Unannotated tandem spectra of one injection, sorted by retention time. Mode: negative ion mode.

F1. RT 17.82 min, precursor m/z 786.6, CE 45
113.0 800
126.0 836
137.4 721
257.2 823
291.8 867
294.8 730
300.6 775
321.8 753
326.7 794
349.9 999
442.0 815
489.7 705
626.3 846
762.3 739

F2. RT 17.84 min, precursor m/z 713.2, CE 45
111.0 201
149.0 170
150.1 187
159.4 168
169.2 171
191.5 190
228.4 175
248.8 189
276.3 173
315.1 177
647.0 168
669.2 338
670.2 238
713.2 999

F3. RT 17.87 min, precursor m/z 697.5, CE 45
105.3 134
134.8 126
175.1 147
223.9 138
249.0 110
262.4 125
279.2 297
281.2 399
375.6 131
384.6 147
432.0 155
439.5 142
697.5 999

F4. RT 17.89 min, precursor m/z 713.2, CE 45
112.8 266
122.5 281
140.4 268
156.4 269
159.3 282
216.4 264
217.9 307
229.2 300
237.0 295
247.4 268
256.8 261
305.6 282
669.2 517
713.2 999

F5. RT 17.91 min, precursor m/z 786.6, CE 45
158.0 744
158.7 719
160.3 759
172.6 772
175.5 725
217.1 813
235.5 807
256.8 796
291.9 718
298.4 836
303.0 760
373.2 806
594.3 999
692.4 765

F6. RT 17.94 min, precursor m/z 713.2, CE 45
113.3 243
122.8 288
125.7 283
214.1 284
249.0 248
283.1 228
342.6 289
421.5 325
489.8 276
531.8 282
547.9 211
628.2 288
669.6 250
713.2 999

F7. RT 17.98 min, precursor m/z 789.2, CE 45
101.3 394
105.7 481
127.4 422
161.1 391
169.1 445
174.1 401
174.6 401
221.7 421
284.6 544
288.6 448
466.8 396
516.4 405
551.4 407
789.2 999

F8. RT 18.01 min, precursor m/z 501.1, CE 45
107.3 209
121.6 196
132.4 194
151.4 215
159.0 190
204.4 207
273.9 212
290.7 274
501.1 999

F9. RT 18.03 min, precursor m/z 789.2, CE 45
107.7 192
112.4 186
122.3 233
148.7 175
150.9 181
160.1 207
164.0 218
185.7 193
281.0 173
310.9 233
432.0 185
597.2 178
733.4 192
789.2 999

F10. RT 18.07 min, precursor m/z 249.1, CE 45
111.8 849
157.2 893
175.5 999
177.6 903
203.7 884

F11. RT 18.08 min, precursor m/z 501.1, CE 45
104.1 331
110.5 322
125.6 320
130.2 316
154.3 369
172.8 379
183.4 308
189.2 336
278.5 320
286.7 313
346.7 316
396.2 321
470.5 311
501.1 999

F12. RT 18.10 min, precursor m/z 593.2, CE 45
114.2 393
115.1 311
132.1 316
134.2 300
146.3 377
155.8 304
239.5 319
276.4 294
279.6 310
284.8 333
306.4 333
443.6 387
541.2 327
593.2 999

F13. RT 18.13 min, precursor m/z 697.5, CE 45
103.9 635
104.3 720
132.8 710
145.7 666
160.1 662
193.2 730
213.1 631
279.2 691
302.4 629
304.0 681
413.5 748
466.3 881
624.1 648
697.5 999

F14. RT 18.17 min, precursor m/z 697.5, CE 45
122.3 373
124.0 369
143.1 325
180.9 428
199.0 388
254.2 302
278.6 395
300.7 314
304.8 318
343.2 325
387.2 378
392.6 395
472.9 400
697.5 999

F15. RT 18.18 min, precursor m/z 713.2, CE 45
111.5 308
112.2 296
115.0 325
139.2 300
141.9 343
152.8 320
157.1 313
167.0 335
183.9 302
189.8 328
391.0 326
392.2 330
669.2 446
713.2 999

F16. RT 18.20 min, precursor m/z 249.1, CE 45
112.3 446
131.0 438
143.6 427
162.3 550
162.8 534
163.7 569
180.6 504
189.9 605
207.3 517
241.5 411
245.5 527
249.1 999

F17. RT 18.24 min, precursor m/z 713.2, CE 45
104.8 331
155.8 335
168.9 340
174.6 326
202.5 307
227.3 356
235.4 357
429.4 312
491.1 348
535.4 382
580.3 368
672.2 326
696.0 357
713.2 999

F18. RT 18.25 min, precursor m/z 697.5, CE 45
108.8 470
112.8 460
120.2 501
152.4 505
152.4 464
164.7 509
168.6 501
188.1 492
196.4 479
204.9 535
361.8 514
486.3 509
530.9 508
697.5 999

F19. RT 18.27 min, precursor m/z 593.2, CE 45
122.9 620
152.9 602
155.7 575
158.5 744
185.0 786
191.6 638
199.3 995
211.9 611
224.5 794
239.8 677
259.7 653
402.2 715
562.3 650
593.2 999

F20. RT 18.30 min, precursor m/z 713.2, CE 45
121.6 336
124.6 415
150.2 326
168.2 326
185.5 329
192.0 343
193.6 323
255.2 320
313.9 355
356.2 346
626.0 412
669.2 555
707.0 379
713.2 999

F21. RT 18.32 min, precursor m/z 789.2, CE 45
101.3 206
118.1 277
162.3 263
166.6 220
195.5 236
211.0 219
221.8 220
250.6 225
270.3 258
270.6 200
292.6 236
361.7 227
697.5 240
789.2 999

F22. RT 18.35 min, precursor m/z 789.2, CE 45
105.1 177
105.9 206
109.0 215
115.7 227
147.9 213
172.9 182
216.5 189
259.8 223
340.4 176
405.0 210
437.8 175
467.0 199
537.1 182
789.2 999

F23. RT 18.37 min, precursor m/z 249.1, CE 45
111.0 431
112.9 463
116.9 430
128.8 457
133.8 448
135.1 423
149.9 495
153.6 400
183.6 380
200.6 390
220.2 410
223.1 405
227.6 441
249.1 999

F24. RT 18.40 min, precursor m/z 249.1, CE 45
108.7 825
116.2 792
129.4 903
131.8 804
141.8 763
161.6 824
164.5 811
176.7 814
240.9 999
244.2 909

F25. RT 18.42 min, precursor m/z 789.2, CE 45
115.0 187
136.5 225
165.1 192
172.5 239
205.1 214
221.3 208
299.5 188
382.0 200
392.3 193
466.5 210
489.2 198
499.4 206
764.3 194
789.2 999

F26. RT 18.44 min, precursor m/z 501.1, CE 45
103.7 204
114.2 252
134.4 260
142.6 211
163.3 279
164.7 236
167.6 221
245.8 225
247.6 230
269.2 226
286.6 263
316.1 243
371.9 257
501.1 999

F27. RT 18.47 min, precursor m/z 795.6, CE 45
133.9 535
183.6 547
283.3 648
400.4 447
409.8 599
455.6 462
719.6 519
795.6 999

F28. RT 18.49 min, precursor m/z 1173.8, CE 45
107.4 682
140.3 559
213.1 585
221.3 671
238.6 614
330.8 610
364.3 582
376.3 635
498.0 602
525.0 625
1030.4 622
1049.7 601
1129.3 810
1173.8 999

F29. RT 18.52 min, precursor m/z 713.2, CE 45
111.6 277
120.3 300
120.9 270
142.8 280
157.6 279
166.2 256
194.8 331
210.4 261
455.8 361
463.6 291
523.8 252
669.2 488
670.2 254
713.2 999

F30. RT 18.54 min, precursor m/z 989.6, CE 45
132.7 897
177.2 823
179.0 889
184.0 732
229.7 777
353.1 872
368.0 999
526.7 885
555.4 955
584.4 764
667.2 805
692.0 894
799.3 918

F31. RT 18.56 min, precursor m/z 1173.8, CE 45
134.9 513
139.5 460
208.8 450
243.8 458
276.4 536
311.0 504
375.7 537
435.1 452
501.9 479
574.0 479
820.5 576
886.9 471
1129.3 999
1173.8 569

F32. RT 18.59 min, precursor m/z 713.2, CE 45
105.3 217
159.2 194
160.0 206
184.7 209
245.7 202
285.8 205
287.2 221
322.9 216
357.2 206
405.0 221
440.7 220
487.4 194
669.2 318
713.2 999

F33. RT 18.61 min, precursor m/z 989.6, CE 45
100.5 797
101.5 780
131.3 739
155.7 720
196.0 897
203.2 730
235.2 700
256.0 783
313.1 999
340.8 734
367.5 804
665.2 787
699.6 809
825.1 742

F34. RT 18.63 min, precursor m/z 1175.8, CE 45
121.6 71
146.7 93
176.2 68
190.2 77
262.5 71
410.7 64
460.8 70
508.8 72
590.8 67
739.4 129
957.6 209
1129.3 124
1173.8 75
1175.8 999

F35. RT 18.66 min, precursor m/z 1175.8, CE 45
107.6 48
109.5 51
112.0 50
113.9 50
130.6 58
147.1 50
425.8 53
521.3 65
615.7 51
660.8 57
739.4 127
746.0 57
957.6 202
1175.8 999

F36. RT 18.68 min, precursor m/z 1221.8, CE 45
102.4 513
105.7 504
133.8 553
153.0 531
292.3 563
293.7 504
557.6 564
601.0 509
620.7 526
881.8 520
1014.8 510
1082.0 503
1129.3 999
1216.5 595

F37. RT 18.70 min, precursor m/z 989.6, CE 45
110.8 906
128.8 814
132.2 834
163.2 759
186.0 839
220.7 774
289.5 721
343.6 821
377.9 797
485.1 869
534.0 999
613.8 873
984.9 834

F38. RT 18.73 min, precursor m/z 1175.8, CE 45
118.6 46
169.0 43
188.1 44
205.2 61
276.0 42
316.7 47
521.3 61
739.4 120
756.3 49
898.0 49
957.6 200
974.9 41
1046.2 42
1175.8 999

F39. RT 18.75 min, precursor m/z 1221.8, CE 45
105.5 508
131.1 462
135.4 508
176.3 450
180.1 497
197.4 489
269.1 608
271.4 427
482.6 522
606.9 459
852.6 503
1129.3 999
1145.9 533
1167.8 506

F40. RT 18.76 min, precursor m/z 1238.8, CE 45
100.8 463
111.1 520
115.4 511
128.2 521
128.3 469
134.8 498
211.9 610
221.3 529
273.8 558
276.0 503
339.4 558
575.3 490
965.0 500
1129.3 999

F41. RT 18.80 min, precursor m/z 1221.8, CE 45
101.2 846
113.1 793
116.1 822
140.0 999
190.9 923
221.5 811
263.9 928
316.9 819
378.6 854
393.9 839
576.5 868
589.9 813
802.4 866
1129.3 995

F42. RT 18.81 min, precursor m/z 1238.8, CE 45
108.2 542
120.4 556
123.2 523
126.6 569
136.6 498
153.2 551
156.4 576
157.1 543
159.7 526
268.0 588
328.5 524
439.6 528
466.0 602
1129.3 999

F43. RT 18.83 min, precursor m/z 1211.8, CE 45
111.5 988
129.8 701
134.7 770
182.3 854
206.4 691
211.9 983
217.3 763
329.9 711
376.3 819
382.6 815
442.0 934
628.2 789
891.8 861
1106.0 999

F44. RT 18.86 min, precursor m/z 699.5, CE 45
107.6 171
108.2 164
119.6 177
158.2 192
161.6 156
195.4 178
199.0 165
281.2 167
284.8 182
289.8 166
567.9 161
586.8 153
605.5 156
699.5 999

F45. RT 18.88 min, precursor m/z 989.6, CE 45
101.6 885
117.9 837
121.0 955
128.3 862
141.6 796
166.1 944
177.9 932
184.7 815
203.7 788
214.3 783
335.3 999
437.6 847
447.6 921
450.4 875

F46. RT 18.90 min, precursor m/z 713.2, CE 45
113.5 287
119.4 278
119.8 303
124.3 290
139.9 330
152.6 269
219.2 295
311.7 280
316.6 337
403.2 280
606.6 273
669.2 484
670.2 377
713.2 999

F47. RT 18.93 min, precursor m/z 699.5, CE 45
127.7 150
137.7 131
153.0 126
255.8 122
265.2 122
279.2 132
281.2 193
283.3 196
394.4 128
419.3 246
615.6 130
678.6 143
697.5 169
699.5 999

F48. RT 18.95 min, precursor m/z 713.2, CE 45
118.0 330
121.4 270
149.1 254
161.7 258
212.7 258
219.9 260
270.6 264
280.1 265
342.2 266
349.2 265
382.4 265
525.7 281
669.2 361
713.2 999

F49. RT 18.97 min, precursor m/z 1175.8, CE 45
130.5 636
205.2 588
252.4 656
321.0 585
323.3 631
337.7 663
353.3 595
471.6 799
559.9 598
607.8 616
791.1 620
945.0 603
1078.5 627
1175.8 999

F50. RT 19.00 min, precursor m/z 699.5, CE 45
105.1 182
137.9 203
181.3 202
207.6 209
227.0 199
283.3 388
295.9 177
309.2 182
310.0 202
350.7 194
359.5 173
426.8 163
618.5 171
699.5 999

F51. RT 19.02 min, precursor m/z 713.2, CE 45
113.4 269
124.2 249
156.8 228
236.0 232
261.2 236
289.6 245
399.2 308
453.3 289
456.4 300
470.5 258
518.3 229
590.1 268
669.2 362
713.2 999

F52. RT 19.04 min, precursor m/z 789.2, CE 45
100.7 309
122.4 343
125.6 320
168.0 306
169.7 303
184.5 400
197.9 335
215.5 321
409.0 324
500.3 337
538.2 330
654.7 313
738.7 300
789.2 999

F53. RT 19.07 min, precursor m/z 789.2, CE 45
119.8 213
163.4 205
182.5 256
188.5 228
195.7 210
237.1 221
265.2 221
266.7 207
277.7 228
411.8 214
552.6 210
561.4 240
744.3 225
789.2 999

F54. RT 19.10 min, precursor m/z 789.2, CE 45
139.8 187
148.5 177
201.9 181
209.1 174
214.2 214
271.1 222
307.8 182
310.4 175
338.5 191
364.3 194
372.9 238
412.6 176
579.7 174
789.2 999

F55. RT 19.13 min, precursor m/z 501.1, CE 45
101.4 348
102.1 292
110.1 369
179.1 380
272.0 373
290.9 380
387.8 387
453.0 413
501.1 999

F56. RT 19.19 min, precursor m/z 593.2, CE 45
105.1 486
116.9 470
175.8 480
211.2 454
223.6 508
241.0 459
280.1 459
303.4 464
309.1 442
366.8 466
416.7 492
551.7 391
593.2 999

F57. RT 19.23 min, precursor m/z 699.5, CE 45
102.9 290
111.7 257
145.6 268
160.1 340
172.5 300
179.6 283
312.4 288
394.7 303
412.6 277
523.1 279
670.4 306
699.5 999

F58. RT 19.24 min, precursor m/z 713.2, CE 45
101.2 285
106.6 272
123.3 254
177.0 255
203.8 250
324.8 313
359.1 256
372.9 305
436.2 270
439.6 285
500.1 259
561.3 275
669.2 414
713.2 999

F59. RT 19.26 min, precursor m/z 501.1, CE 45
101.7 279
111.9 297
113.1 313
149.6 395
174.4 302
189.2 346
209.4 338
216.4 288
367.4 330
447.3 344
501.1 999

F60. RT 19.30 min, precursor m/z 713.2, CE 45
100.6 270
100.7 262
109.0 269
151.7 283
161.2 316
165.1 304
178.7 269
217.9 257
247.0 269
330.9 273
347.8 272
388.4 329
669.2 348
713.2 999

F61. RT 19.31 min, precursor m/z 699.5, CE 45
108.6 302
124.3 306
173.2 322
213.5 308
351.9 310
375.3 312
387.2 312
395.7 304
413.4 348
433.9 300
456.2 319
468.6 307
473.8 299
699.5 999

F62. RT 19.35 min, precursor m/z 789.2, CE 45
101.9 228
104.5 198
132.5 218
138.6 202
143.1 193
217.4 232
287.8 250
337.2 205
341.2 198
341.6 223
446.7 231
632.3 207
781.5 245
789.2 999

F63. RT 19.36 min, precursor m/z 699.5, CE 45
130.1 440
142.1 469
152.1 451
167.1 433
186.5 598
197.1 446
222.9 439
344.1 516
434.4 441
437.0 429
525.6 430
544.5 484
688.6 475
699.5 999

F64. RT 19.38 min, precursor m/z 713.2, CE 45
101.1 206
126.8 262
130.8 224
139.1 213
164.1 215
178.0 200
195.5 221
229.1 220
431.5 204
562.1 215
670.2 227
713.2 999

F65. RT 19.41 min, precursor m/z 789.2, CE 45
125.4 208
125.9 205
133.7 175
143.2 173
148.4 226
158.0 181
214.2 213
220.2 209
227.9 202
325.9 189
372.3 206
445.9 205
686.9 231
789.2 999

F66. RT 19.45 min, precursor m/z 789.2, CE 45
116.1 134
116.5 151
127.5 174
141.1 134
168.3 137
170.5 172
192.8 167
240.7 162
340.5 166
373.5 155
430.0 151
556.8 180
643.8 142
789.2 999

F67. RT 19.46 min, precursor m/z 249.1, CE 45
103.0 642
113.7 758
115.0 847
128.4 653
128.8 715
131.4 768
135.3 700
174.2 999
189.5 718
227.3 734

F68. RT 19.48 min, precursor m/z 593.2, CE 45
100.6 218
101.4 231
108.1 250
136.1 215
137.0 224
153.5 228
185.1 215
259.1 254
342.7 218
356.8 219
415.8 277
430.5 218
575.0 289
593.2 999

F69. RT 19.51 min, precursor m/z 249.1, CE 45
161.3 536
211.3 626
211.9 453
213.0 541
236.3 534
244.0 508
249.2 999

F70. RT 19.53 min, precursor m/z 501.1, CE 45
105.0 292
106.8 300
114.9 328
156.2 271
170.0 270
220.6 301
240.2 303
263.7 272
278.2 306
283.9 281
329.2 302
453.7 309
501.1 999

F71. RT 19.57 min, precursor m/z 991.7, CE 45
103.6 875
112.4 818
116.8 730
119.4 735
119.8 705
158.3 861
224.7 767
277.9 834
302.2 779
336.8 861
355.0 866
516.1 750
851.3 999

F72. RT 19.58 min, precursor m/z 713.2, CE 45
109.9 246
121.8 277
153.2 249
159.2 259
170.8 270
171.9 336
175.2 301
246.9 277
347.6 261
458.3 304
596.3 265
628.7 259
660.8 278
713.2 999

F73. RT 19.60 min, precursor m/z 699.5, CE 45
106.3 668
107.3 616
180.4 661
186.0 646
206.0 772
208.6 750
242.1 999
271.8 675
344.1 771
363.6 683
385.1 802
509.0 637
586.6 755
652.8 683

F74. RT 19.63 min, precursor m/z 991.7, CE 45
148.7 799
165.4 861
167.2 985
170.2 794
177.3 798
184.4 860
236.3 999
356.9 794
575.7 958
600.6 826
601.9 824
630.2 759
650.4 782
946.1 941

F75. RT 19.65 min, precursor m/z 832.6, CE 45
103.9 553
246.8 623
386.0 559
424.4 539
469.8 530
772.6 999

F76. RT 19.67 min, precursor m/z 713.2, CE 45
152.0 222
192.6 190
203.2 187
237.0 186
280.4 206
286.1 236
287.9 243
292.5 207
314.5 243
422.1 248
461.8 243
536.9 177
669.2 267
713.2 999

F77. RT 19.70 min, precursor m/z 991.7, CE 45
103.1 657
103.2 649
114.2 660
117.6 747
151.5 868
200.8 785
219.9 999
224.9 781
276.5 770
281.9 728
393.2 669
538.7 800
571.5 768
712.6 790

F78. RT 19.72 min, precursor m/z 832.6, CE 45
141.4 846
163.9 899
187.9 962
294.2 828
328.8 887
343.6 885
397.7 910
498.4 999
523.6 821
547.3 789
659.6 910

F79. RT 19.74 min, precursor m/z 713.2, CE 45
105.0 439
125.4 444
126.6 501
161.4 539
186.8 486
206.9 465
231.3 456
232.2 512
319.7 492
373.0 505
544.0 570
589.9 444
601.8 453
713.2 999

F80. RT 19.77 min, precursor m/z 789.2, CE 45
118.0 218
120.7 231
137.9 249
147.5 208
233.5 226
262.3 216
267.4 265
269.0 235
297.9 228
359.4 210
378.0 223
498.2 227
553.4 229
789.2 999

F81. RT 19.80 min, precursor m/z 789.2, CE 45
110.1 207
235.6 201
315.0 206
397.1 212
492.3 210
520.3 207
783.7 252
789.2 999

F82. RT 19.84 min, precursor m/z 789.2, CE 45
115.9 154
117.9 180
138.5 176
152.7 151
206.2 175
255.0 180
264.9 186
302.4 169
341.1 172
360.8 154
366.3 165
387.5 159
556.2 181
789.2 999

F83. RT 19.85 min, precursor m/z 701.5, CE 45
100.2 508
132.4 486
140.1 523
159.8 571
170.7 530
243.1 488
283.3 664
314.6 539
325.8 498
378.2 491
451.7 571
537.0 576
699.5 567
701.5 999

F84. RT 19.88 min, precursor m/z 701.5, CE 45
113.1 733
127.5 627
160.0 721
167.5 662
186.9 691
232.0 751
259.1 724
701.5 999

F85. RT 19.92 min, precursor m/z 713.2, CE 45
101.0 290
130.1 292
139.9 288
187.4 347
392.3 331
546.9 344
604.7 299
619.0 293
630.4 341
651.1 293
669.2 482
670.2 439
695.7 298
713.2 999

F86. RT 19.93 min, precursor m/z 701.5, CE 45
104.2 547
104.9 574
106.0 563
144.9 515
173.2 544
177.7 644
227.9 579
243.2 597
273.0 639
283.3 999
363.2 535
493.4 580
660.0 571
701.5 675

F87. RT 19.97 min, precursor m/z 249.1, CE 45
106.3 341
112.6 328
114.2 309
166.3 317
181.7 302
190.2 350
205.3 345
217.7 343
237.7 349
249.1 999

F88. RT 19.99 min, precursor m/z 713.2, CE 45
105.2 254
108.6 227
128.5 237
149.9 245
185.6 273
191.3 245
236.6 242
239.3 220
254.5 217
314.0 256
351.1 233
408.2 257
669.2 410
713.2 999

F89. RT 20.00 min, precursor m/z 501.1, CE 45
111.0 202
117.0 201
122.9 189
127.4 188
135.9 197
137.1 221
157.0 206
173.3 181
194.0 210
212.9 181
254.3 212
326.3 202
396.0 187
501.1 999

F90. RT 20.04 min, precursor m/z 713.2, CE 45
105.3 211
132.6 214
138.5 248
149.5 267
175.3 210
208.3 257
302.1 204
418.8 224
528.9 208
534.7 260
554.4 220
669.2 249
686.0 205
713.2 999

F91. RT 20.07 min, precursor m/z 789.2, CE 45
104.6 159
105.4 161
109.7 173
132.2 166
145.5 141
159.9 151
198.8 171
203.9 153
206.1 138
230.0 148
292.7 158
299.8 153
651.8 190
789.2 999

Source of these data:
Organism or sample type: Hevea spruceana
Acquired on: Thermo LTQ XL
Method: negative mode, reversed phase C18
Material: latex
Run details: sample source: Latex; species: H. spruceana; chromatography: Reversed phase; CERI L-column3 C18 Metal-Free column (100 x 2mm, 2µm)
Project: Comprehensive lipidomic analysis of six Hevea species and varieties related to latex biosynthesis
